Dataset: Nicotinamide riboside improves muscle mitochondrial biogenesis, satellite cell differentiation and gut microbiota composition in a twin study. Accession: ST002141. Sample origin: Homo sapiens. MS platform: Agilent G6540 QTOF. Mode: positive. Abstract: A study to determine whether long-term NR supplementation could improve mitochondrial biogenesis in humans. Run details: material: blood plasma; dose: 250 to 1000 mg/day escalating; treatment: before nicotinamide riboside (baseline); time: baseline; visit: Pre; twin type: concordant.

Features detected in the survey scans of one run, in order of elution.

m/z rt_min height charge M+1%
105.954 6.26 1.2e3 - -
139.050 6.26 4.9e2 - -
247.129 6.27 1.2e3 - -
173.078 6.27 5.4e2 - -
308.295 6.28 8.5e2 - -
439.382 6.28 7.5e2 - -
196.145 6.28 7.0e2 - -
469.392 6.28 5.1e2 - -
237.169 6.28 4.8e2 - -
156.113 6.28 4.8e2 - -
540.447 6.29 9.4e2 - -
353.075 6.29 7.4e2 - -
416.147 6.29 6.9e2 - -
679.510 6.29 5.0e2 - -
351.332 6.29 5.0e2 - -
295.212 6.29 3.9e2 - -
89.060 6.29 3.9e2 - -
152.031 6.30 1.8e3 - -
492.126 6.30 1.2e3 - -
369.046 6.30 1.2e3 - -
493.130 6.30 7.4e2 - -
432.118 6.30 6.4e2 - -
578.102 6.30 5.2e2 - -
646.088 6.30 4.7e2 - -
102.055 6.30 3.8e2 - -
478.037 6.31 2.1e3 1 41
151.048 6.31 1.8e3 - -
477.162 6.31 1.6e3 - -
342.063 6.31 1.5e3 - -
159.150 6.31 1.4e3 - -
331.091 6.31 1.1e3 - -
609.195 6.31 9.5e2 - -
809.522 6.31 9.5e2 1 51
337.108 6.31 8.8e2 - -
631.176 6.31 8.7e2 - -
514.110 6.31 8.2e2 - -
540.234 6.31 7.8e2 - -
346.058 6.31 6.9e2 - -
167.021 6.31 5.7e2 - -
366.107 6.31 5.4e2 - -
365.345 6.31 4.4e2 - -
187.032 6.31 4.4e2 - -
146.081 6.31 4.0e2 - -
184.145 6.32 2.0e3 - -
347.065 6.32 1.8e3 - -
359.091 6.32 1.4e3 - -
150.113 6.32 5.9e2 - -
242.223 6.32 4.8e2 - -
162.122 6.32 4.1e2 - -
152.118 6.33 6.5e2 - -
309.985 6.33 5.7e2 - -
209.137 6.33 4.6e2 - -
377.328 6.35 9.1e2 - -
279.100 6.35 4.9e2 - -
123.054 6.35 4.9e2 - -
272.232 6.35 4.7e2 - -
141.066 6.36 7.1e2 - -
199.132 6.36 6.7e2 - -
243.287 6.36 5.4e2 - -
56.050 6.36 4.5e2 - -
161.092 6.36 4.2e2 - -
408.329 6.36 4.0e2 - -
142.097 6.37 6.3e2 - -
173.090 6.37 6.1e2 - -
165.111 6.37 4.2e2 - -
557.443 6.37 4.1e2 - -
64.015 6.38 1.5e3 - -
279.163 6.38 4.2e2 - -
104.071 6.39 1.3e3 - -
390.980 6.39 6.1e2 - -
280.092 6.40 1.7e3 - -
604.119 6.40 1.3e3 - -
389.973 6.40 8.9e2 - -
493.088 6.40 6.2e2 - -
425.367 6.40 3.8e2 - -
736.990 6.41 1.1e3 - -
184.073 6.41 1.1e3 - -
116.034 6.42 9.8e2 - -
1082.998 6.42 9.6e2 - -
370.001 6.42 7.9e2 - -
500.045 6.42 7.8e2 - -
209.138 6.42 5.4e2 - -
336.320 6.42 5.4e2 - -
468.094 6.42 4.1e2 - -
235.091 6.43 7.8e2 - -
331.053 6.43 7.4e2 - -
395.355 6.43 7.3e2 - -
823.067 6.43 6.2e2 - -
1075.976 6.43 5.2e2 1 94
311.314 6.43 4.5e2 - -
1409.021 6.43 4.5e2 - -
1063.010 6.43 4.2e2 1 81
1460.948 6.43 4.1e2 - -
1383.035 6.44 1.7e3 - -
1406.020 6.44 1.6e3 1 87
132.066 6.44 1.4e3 - -
1435.958 6.44 1.1e3 - -
1434.961 6.44 7.4e2 - -
1090.952 6.44 6.7e2 - -
1233.019 6.44 5.5e2 - -
1057.008 6.44 4.7e2 - -
1232.009 6.44 3.9e2 - -
1237.496 6.44 3.8e2 2 90
1049.018 6.44 3.8e2 - -
690.024 6.45 1.5e3 - -
1405.019 6.45 1.1e3 - -
114.056 6.45 8.6e2 - -
150.076 6.45 8.5e2 - -
276.197 6.45 8.2e2 - -
1410.004 6.45 7.1e2 1 44
303.025 6.45 6.9e2 - -
146.081 6.45 4.8e2 - -
1410.494 6.45 4.5e2 1 79
1387.052 6.45 4.4e2 - -
675.676 6.45 4.3e2 - -
1065.992 6.45 3.8e2 - -
1059.503 6.45 3.7e2 - -
1382.037 6.46 1.2e3 - -
1035.028 6.46 9.1e2 - -
527.433 6.46 6.7e2 - -
1381.035 6.46 5.3e2 - -
310.311 6.47 1.8e3 - -
1436.958 6.47 1.8e3 1 139
787.950 6.47 8.4e2 - -
513.420 6.47 5.3e2 - -
322.285 6.47 5.1e2 - -
689.017 6.47 5.0e2 - -
1221.529 6.47 4.7e2 - -
111.055 6.47 4.7e2 - -
1394.022 6.47 4.2e2 - -
1420.983 6.47 4.0e2 1 140
1036.029 6.48 1.6e3 - -
1091.952 6.48 1.1e3 1 91
344.014 6.48 1.1e3 - -
232.015 6.48 9.7e2 - -
1058.011 6.48 7.1e2 - -
703.522 6.48 5.2e2 - -
876.016 6.48 5.2e2 1 78
786.959 6.48 4.5e2 - -
72.081 6.48 4.4e2 - -
1594.495 6.48 3.7e2 - -
273.040 6.49 7.1e2 - -
565.567 6.49 5.4e2 - -
1060.513 6.49 5.2e2 - -
639.107 6.49 4.9e2 - -
516.103 6.49 4.8e2 - -
712.006 6.49 4.3e2 - -
409.371 6.49 4.3e2 - -
702.528 6.49 4.1e2 - -
1424.998 6.49 4.0e2 1 74
213.195 6.49 4.0e2 - -
813.097 6.49 3.9e2 - -
1059.008 6.50 1.3e3 - -
1404.020 6.50 6.7e2 - -
1403.016 6.50 4.7e2 - -
128.081 6.50 4.6e2 - -
378.324 6.50 4.5e2 - -
237.172 6.50 4.2e2 - -
704.014 6.50 3.8e2 - -
730.980 6.51 7.0e2 - -
381.986 6.51 6.2e2 - -
199.131 6.51 6.1e2 - -
1113.930 6.51 5.0e2 - -
1433.971 6.51 4.9e2 - -
746.943 6.51 4.5e2 - -
487.947 6.52 1.2e3 - -
713.000 6.52 8.2e2 - -
229.200 6.52 5.3e2 - -
382.991 6.52 5.1e2 - -
333.300 6.52 4.4e2 - -
1426.995 6.52 3.9e2 1 116
425.366 6.52 3.9e2 - -
302.020 6.53 7.1e2 - -
336.323 6.53 5.8e2 - -
658.511 6.53 4.7e2 - -
809.927 6.53 4.5e2 - -
351.328 6.53 4.3e2 - -
839.074 6.54 1.6e3 - -
113.071 6.54 1.5e3 - -
102.055 6.54 1.3e3 - -
838.065 6.54 8.7e2 - -
84.044 6.54 8.0e2 - -
193.142 6.54 6.6e2 - -
116.071 6.54 6.3e2 - -
384.974 6.54 5.4e2 - -
867.115 6.55 2.1e3 1 87
198.085 6.55 2.0e3 - -
544.093 6.55 1.5e3 - -
115.086 6.55 9.5e2 - -
212.144 6.55 8.6e2 - -
70.065 6.55 8.2e2 - -
1080.990 6.55 7.2e2 1 108
737.991 6.55 5.1e2 - -
866.118 6.55 4.7e2 - -
156.113 6.55 4.6e2 - -
615.485 6.55 4.5e2 - -
130.159 6.56 2.0e3 - -
219.097 6.56 1.8e3 - -
172.100 6.56 6.2e2 - -
196.145 6.56 4.5e2 - -
213.140 6.56 3.9e2 - -
385.350 6.56 3.9e2 - -
164.091 6.58 8.2e2 - -
735.984 6.58 8.1e2 - -
488.950 6.58 6.0e2 - -
195.185 6.58 4.4e2 - -
409.370 6.59 4.6e2 - -
468.090 6.59 4.6e2 - -
758.970 6.59 4.1e2 - -
1058.007 6.59 3.9e2 - -
259.129 6.60 1.2e3 - -
390.981 6.60 8.5e2 - -
707.491 6.60 6.2e2 - -
1071.001 6.60 4.4e2 - -
367.992 6.61 1.8e3 - -
203.064 6.61 7.5e2 - -
713.005 6.61 6.0e2 - -
133.096 6.61 4.7e2 - -
295.207 6.61 3.9e2 - -
389.973 6.62 7.5e2 - -
136.112 6.62 7.1e2 - -
317.055 6.62 5.9e2 - -
1084.001 6.62 4.4e2 - -
556.447 6.63 8.7e2 - -
150.112 6.63 5.2e2 - -
112.039 6.63 5.1e2 - -
437.344 6.63 5.1e2 - -
300.204 6.63 4.2e2 - -
243.287 6.63 4.2e2 - -
279.157 6.65 5.4e2 - -
746.960 6.66 1.1e3 - -
109.076 6.66 9.6e2 - -
1093.975 6.66 5.0e2 1 65
1114.944 6.66 4.5e2 - -
1071.992 6.66 4.3e2 - -
139.049 6.66 3.8e2 - -
276.197 6.67 6.8e2 - -
145.985 6.67 5.3e2 - -
157.133 6.67 4.8e2 - -
365.108 6.67 4.4e2 - -
453.398 6.67 4.1e2 - -
1091.956 6.67 4.0e2 - -
741.001 6.68 5.3e2 1 55
483.404 6.68 4.4e2 - -
208.133 6.69 6.1e2 - -
724.981 6.70 1.2e3 1 64
244.191 6.70 8.7e2 - -
103.050 6.70 5.3e2 - -
768.938 6.70 4.7e2 - -
165.111 6.70 4.3e2 - -
210.160 6.70 4.2e2 - -
285.299 6.70 3.8e2 - -
747.962 6.71 6.8e2 - -
384.400 6.71 5.5e2 - -
1070.993 6.71 5.2e2 - -
571.455 6.71 4.3e2 - -
664.457 6.72 7.8e2 - -
199.143 6.72 5.4e2 - -
365.345 6.72 4.8e2 - -
1092.971 6.72 4.3e2 - -
750.964 6.72 4.2e2 - -
1069.973 6.72 4.1e2 - -
145.076 6.72 3.8e2 - -
189.087 6.73 1.7e3 - -
585.069 6.73 8.6e2 - -
455.139 6.73 8.3e2 - -
420.999 6.73 7.4e2 - -
382.991 6.73 5.5e2 - -
261.045 6.73 4.9e2 - -
349.022 6.73 4.5e2 - -
242.220 6.73 3.9e2 - -
513.415 6.73 3.9e2 - -
563.090 6.74 1.6e3 1 33
595.044 6.74 1.3e3 - -
562.079 6.74 7.7e2 - -
261.119 6.74 7.2e2 - -
728.982 6.74 5.3e2 - -
116.071 6.74 5.1e2 - -
366.372 6.74 4.0e2 - -
599.050 6.74 3.9e2 - -
231.099 6.75 7.5e2 - -
157.170 6.75 5.4e2 - -
322.287 6.75 4.7e2 - -
181.134 6.75 4.6e2 - -
226.159 6.76 7.4e2 - -
628.502 6.76 5.4e2 - -
226.180 6.76 5.4e2 - -
399.981 6.76 5.3e2 - -
428.382 6.76 4.1e2 - -
437.345 6.76 3.8e2 - -
421.997 6.77 7.8e2 - -
708.506 6.77 6.4e2 - -
748.965 6.77 6.3e2 - -
266.223 6.77 5.3e2 - -
679.510 6.77 4.3e2 - -
114.065 6.77 3.7e2 - -
419.998 6.78 1.6e3 - -
538.538 6.78 4.6e2 - -
513.421 6.78 4.3e2 - -
400.976 6.78 4.1e2 - -
675.679 6.78 3.7e2 - -
398.977 6.79 9.6e2 - -
424.000 6.79 7.3e2 - -
223.989 6.79 6.6e2 - -
213.196 6.79 3.8e2 - -
380.337 6.80 8.9e2 - -
227.176 6.80 8.3e2 - -
336.325 6.80 7.3e2 - -
745.954 6.80 4.9e2 - -
395.997 6.80 4.7e2 - -
424.976 6.81 6.7e2 - -
428.337 6.81 6.3e2 - -
125.986 6.81 5.9e2 - -
205.083 6.81 5.8e2 - -
115.085 6.81 4.3e2 - -
157.061 6.82 9.3e2 - -
137.070 6.82 5.2e2 - -
382.925 6.82 4.4e2 - -
709.507 6.82 3.8e2 - -
143.117 6.83 7.2e2 - -
237.232 6.83 5.8e2 - -
189.133 6.83 4.9e2 - -
420.956 6.83 4.4e2 - -
219.097 6.84 1.6e3 - -
316.322 6.84 6.3e2 - -
239.150 6.84 5.7e2 - -
497.422 6.84 4.6e2 - -
141.066 6.85 5.3e2 - -
341.899 6.85 4.7e2 - -
615.488 6.85 4.5e2 - -
167.014 6.85 3.9e2 - -
358.366 6.85 3.7e2 - -
707.492 6.86 5.9e2 - -
311.313 6.86 5.2e2 - -
675.674 6.86 4.9e2 - -
112.039 6.86 4.8e2 - -
309.130 6.86 4.4e2 - -
125.070 6.87 3.8e2 - -
384.347 6.88 9.6e2 - -
141.959 6.88 6.1e2 - -
468.965 6.90 1.1e3 1 31
336.320 6.90 6.1e2 - -
476.947 6.90 6.0e2 - -
243.288 6.90 5.5e2 - -
272.235 6.90 3.8e2 - -
184.144 6.91 4.7e2 - -
280.238 6.91 4.4e2 - -
485.993 6.92 9.5e2 - -
116.070 6.92 3.8e2 - -
139.123 6.93 1.0e3 - -
490.947 6.93 6.2e2 - -
377.326 6.93 5.9e2 - -
114.055 6.93 5.7e2 - -
103.050 6.93 4.6e2 - -
145.076 6.94 4.3e2 - -
389.972 6.94 3.9e2 - -
152.118 6.95 7.8e2 - -
322.283 6.95 5.8e2 - -
378.322 6.95 4.0e2 - -
184.109 6.97 1.6e3 - -
534.041 6.97 9.8e2 - -
556.022 6.97 6.6e2 - -
536.042 6.97 5.3e2 - -
502.086 6.98 1.9e3 1 18
524.067 6.98 1.3e3 - -
689.109 6.98 8.7e2 - -
336.319 6.98 7.1e2 - -
535.041 6.98 6.6e2 - -
656.149 6.98 6.5e2 - -
199.129 6.98 6.4e2 - -
538.038 6.98 3.9e2 - -
365.066 6.99 9.9e2 - -
373.068 6.99 9.8e2 - -
377.091 6.99 5.4e2 - -
217.997 6.99 5.2e2 - -
139.050 6.99 5.0e2 - -
546.049 6.99 4.9e2 - -
325.198 6.99 4.7e2 - -
95.060 6.99 4.5e2 - -
200.040 7.00 1.6e3 - -
162.128 7.00 6.7e2 - -
256.000 7.00 6.5e2 - -
212.145 7.00 5.9e2 - -
437.344 7.00 4.2e2 - -
279.161 7.01 6.1e2 - -
125.986 7.01 5.4e2 - -
428.384 7.01 4.1e2 - -
83.061 7.02 4.6e2 - -
658.508 7.03 5.4e2 - -
453.398 7.03 4.3e2 - -
272.232 7.03 4.3e2 - -
225.131 7.05 6.8e2 - -
111.055 7.05 5.3e2 - -
439.378 7.05 5.0e2 - -
537.535 7.06 1.1e3 - -
435.320 7.06 8.7e2 - -
516.100 7.06 7.4e2 - -
195.185 7.06 4.7e2 - -
273.039 7.06 4.4e2 - -
90.935 7.06 4.1e2 - -
